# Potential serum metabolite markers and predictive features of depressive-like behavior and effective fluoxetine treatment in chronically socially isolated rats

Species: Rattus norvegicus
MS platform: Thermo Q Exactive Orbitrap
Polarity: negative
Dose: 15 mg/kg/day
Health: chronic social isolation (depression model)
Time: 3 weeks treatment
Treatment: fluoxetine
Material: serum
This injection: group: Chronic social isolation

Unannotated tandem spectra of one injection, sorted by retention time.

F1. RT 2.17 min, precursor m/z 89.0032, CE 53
71.0140 (999), 87.0095 (706)

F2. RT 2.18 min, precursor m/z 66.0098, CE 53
53.7832 (39), 54.5616 (38), 59.5380 (41), 66.0097 (999)

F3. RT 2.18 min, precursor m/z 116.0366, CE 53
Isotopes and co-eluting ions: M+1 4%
69.0270 (31), 72.0456 (133), 74.0249 (999), 91.9755 (55), 116.0369 (93)

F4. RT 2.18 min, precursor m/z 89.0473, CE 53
71.0139 (999), 87.0094 (664)

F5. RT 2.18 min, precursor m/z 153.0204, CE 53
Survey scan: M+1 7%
79.9577 (354), 80.9655 (221), 84.0878 (104), 96.9612 (205), 108.0231 (999), 109.0310 (499), 153.0203 (271)

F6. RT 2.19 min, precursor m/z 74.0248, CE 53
50.5849 (102), 56.1534 (121), 74.0247 (999)

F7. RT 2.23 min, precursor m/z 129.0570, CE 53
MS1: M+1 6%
54.4736 (822), 55.8344 (729), 60.7241 (719), 63.0510 (849), 65.0481 (773), 75.0784 (824), 79.4381 (779), 105.4490 (999)

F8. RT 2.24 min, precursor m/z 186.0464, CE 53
69.3885 (131), 98.4979 (142), 115.0224 (999), 117.3132 (142), 145.4699 (162)

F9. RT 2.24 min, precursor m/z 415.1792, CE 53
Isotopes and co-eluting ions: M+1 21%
79.9577 (305), 96.9610 (993), 109.1102 (134), 286.9907 (139), 415.1795 (999)

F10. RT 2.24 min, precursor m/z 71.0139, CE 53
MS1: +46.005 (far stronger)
55.2373 (517), 71.0143 (999)

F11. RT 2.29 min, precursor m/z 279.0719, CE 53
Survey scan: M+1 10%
55.8345 (522), 56.6952 (626), 62.3664 (586), 72.6807 (684), 79.7765 (645), 79.8373 (713), 91.9734 (999), 92.7344 (701), 107.8735 (754), 124.3698 (841), 154.7941 (807), 164.5632 (742)

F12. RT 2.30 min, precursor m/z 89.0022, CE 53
71.0139 (999), 87.0094 (795)
